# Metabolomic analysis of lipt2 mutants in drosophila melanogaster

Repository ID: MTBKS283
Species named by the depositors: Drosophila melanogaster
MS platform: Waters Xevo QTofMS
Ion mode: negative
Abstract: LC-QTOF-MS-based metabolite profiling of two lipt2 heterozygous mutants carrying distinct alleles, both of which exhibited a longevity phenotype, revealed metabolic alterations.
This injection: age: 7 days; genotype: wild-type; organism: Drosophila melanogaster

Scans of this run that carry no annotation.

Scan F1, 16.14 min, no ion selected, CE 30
m/z | 59.016 | 99.927 | 100.933 | 112.984 | 126.999 | 129.973 | 130.944 | 180.964 | 199.171 | 248.958 | 255.233 | 256.237 | 279.233 | 281.246 | 283.267 | 284.265 | 316.952 | 459.320 | 460.359 | 697.551 | 699.504 | 726.538
int | 20 | 9 | 70 | 100 | 11 | 9 | 65 | 9 | 12 | 26 | 51 | 12 | 27 | 26 | 77 | 15 | 23 | 26 | 9 | 11 | 10 | 9

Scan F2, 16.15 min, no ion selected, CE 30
m/z | 59.014 | 99.925 | 100.933 | 102.952 | 112.984 | 127.001 | 129.972 | 130.942 | 141.014 | 180.967 | 234.987 | 248.952 | 255.230 | 256.237 | 279.231 | 281.245 | 283.262 | 284.271 | 316.945 | 459.325 | 460.323 | 700.498
int | 32 | 16 | 75 | 14 | 100 | 18 | 12 | 56 | 12 | 12 | 12 | 20 | 61 | 16 | 34 | 18 | 70 | 19 | 14 | 39 | 14 | 12

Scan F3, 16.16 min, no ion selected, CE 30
m/z | 59.013 | 99.923 | 100.932 | 112.985 | 127.002 | 129.978 | 130.942 | 131.945 | 180.976 | 199.167 | 234.979 | 248.958 | 255.231 | 256.232 | 279.234 | 281.249 | 283.265 | 284.272 | 302.971 | 384.937 | 459.335 | 725.547
int | 22 | 18 | 74 | 83 | 18 | 12 | 65 | 15 | 17 | 12 | 12 | 24 | 51 | 16 | 24 | 24 | 100 | 17 | 14 | 11 | 40 | 12

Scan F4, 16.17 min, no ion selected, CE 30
m/z | 59.016 | 99.926 | 100.933 | 101.935 | 102.945 | 112.985 | 127.000 | 130.943 | 180.968 | 248.966 | 255.232 | 256.238 | 279.234 | 280.237 | 281.248 | 283.263 | 284.269 | 302.965 | 316.952 | 370.951 | 459.329 | 465.335
int | 21 | 13 | 67 | 13 | 12 | 100 | 17 | 90 | 23 | 22 | 71 | 13 | 28 | 12 | 13 | 92 | 20 | 13 | 18 | 11 | 34 | 13

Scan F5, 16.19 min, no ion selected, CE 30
m/z | 59.013 | 99.922 | 100.932 | 101.934 | 112.984 | 127.002 | 130.943 | 141.010 | 180.966 | 234.974 | 248.961 | 255.231 | 256.238 | 279.234 | 281.245 | 283.262 | 284.268 | 316.952 | 403.268 | 459.328 | 460.322 | 697.553
int | 25 | 13 | 60 | 11 | 90 | 20 | 96 | 14 | 13 | 10 | 31 | 84 | 12 | 26 | 31 | 100 | 30 | 25 | 10 | 41 | 15 | 14

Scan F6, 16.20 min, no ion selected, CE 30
m/z | 59.012 | 99.002 | 99.923 | 100.932 | 102.954 | 112.984 | 126.998 | 129.972 | 130.942 | 141.006 | 180.972 | 248.959 | 255.234 | 279.233 | 280.240 | 281.250 | 283.263 | 284.269 | 459.330 | 697.563 | 698.539 | 726.551
int | 26 | 9 | 18 | 65 | 10 | 79 | 19 | 11 | 78 | 9 | 13 | 18 | 57 | 37 | 13 | 16 | 100 | 22 | 34 | 18 | 11 | 12

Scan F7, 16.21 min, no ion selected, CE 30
m/z | 59.013 | 99.924 | 100.932 | 102.952 | 112.984 | 127.000 | 130.946 | 180.973 | 248.961 | 255.236 | 279.230 | 281.248 | 283.263 | 284.267 | 302.971 | 316.960 | 451.349 | 459.317 | 460.325 | 465.362 | 697.555 | 725.556
int | 17 | 15 | 96 | 14 | 89 | 24 | 89 | 18 | 22 | 69 | 33 | 22 | 100 | 29 | 19 | 14 | 15 | 51 | 14 | 14 | 14 | 16

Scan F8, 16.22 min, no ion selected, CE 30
m/z | 59.013 | 99.928 | 100.932 | 112.985 | 127.001 | 130.943 | 141.017 | 199.169 | 234.982 | 248.962 | 255.230 | 256.233 | 279.230 | 281.244 | 283.264 | 284.269 | 316.954 | 451.337 | 459.332 | 460.341 | 465.339 | 697.564
int | 22 | 16 | 56 | 77 | 28 | 70 | 11 | 12 | 16 | 32 | 68 | 12 | 29 | 19 | 100 | 24 | 19 | 18 | 31 | 12 | 11 | 17

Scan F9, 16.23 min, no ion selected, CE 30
m/z | 59.012 | 99.923 | 100.931 | 101.931 | 112.985 | 127.001 | 129.975 | 130.942 | 131.940 | 141.016 | 180.969 | 248.957 | 255.234 | 279.229 | 281.246 | 283.263 | 284.272 | 459.335 | 460.342 | 697.556 | 725.544 | 726.547
int | 25 | 10 | 61 | 11 | 82 | 13 | 10 | 73 | 10 | 10 | 16 | 23 | 77 | 26 | 19 | 100 | 21 | 31 | 15 | 20 | 12 | 12

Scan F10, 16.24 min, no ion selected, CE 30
m/z | 59.012 | 99.006 | 100.933 | 101.936 | 112.985 | 126.999 | 130.943 | 131.943 | 141.007 | 234.988 | 248.955 | 255.234 | 279.231 | 281.245 | 283.263 | 284.267 | 302.968 | 316.951 | 459.323 | 460.336 | 697.556 | 698.558
int | 10 | 10 | 59 | 11 | 82 | 25 | 47 | 10 | 9 | 12 | 20 | 51 | 32 | 13 | 100 | 23 | 10 | 12 | 39 | 11 | 18 | 10

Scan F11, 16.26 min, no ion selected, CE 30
m/z | 59.017 | 99.928 | 100.935 | 112.983 | 126.999 | 129.975 | 130.941 | 141.021 | 180.985 | 248.961 | 255.232 | 256.232 | 279.233 | 281.250 | 283.266 | 284.267 | 316.951 | 459.329 | 460.337 | 697.560 | 725.540 | 728.571
int | 21 | 12 | 58 | 100 | 23 | 11 | 68 | 9 | 10 | 22 | 78 | 12 | 41 | 17 | 91 | 26 | 17 | 30 | 14 | 14 | 12 | 11

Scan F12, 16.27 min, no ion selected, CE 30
m/z | 59.013 | 99.927 | 100.930 | 112.985 | 127.000 | 129.973 | 130.944 | 180.970 | 199.181 | 234.984 | 248.966 | 255.233 | 256.246 | 279.236 | 281.245 | 283.265 | 284.268 | 316.950 | 459.326 | 697.563 | 698.537 | 728.584
int | 18 | 19 | 77 | 100 | 16 | 17 | 81 | 15 | 13 | 15 | 26 | 76 | 15 | 41 | 20 | 83 | 23 | 18 | 32 | 18 | 14 | 27
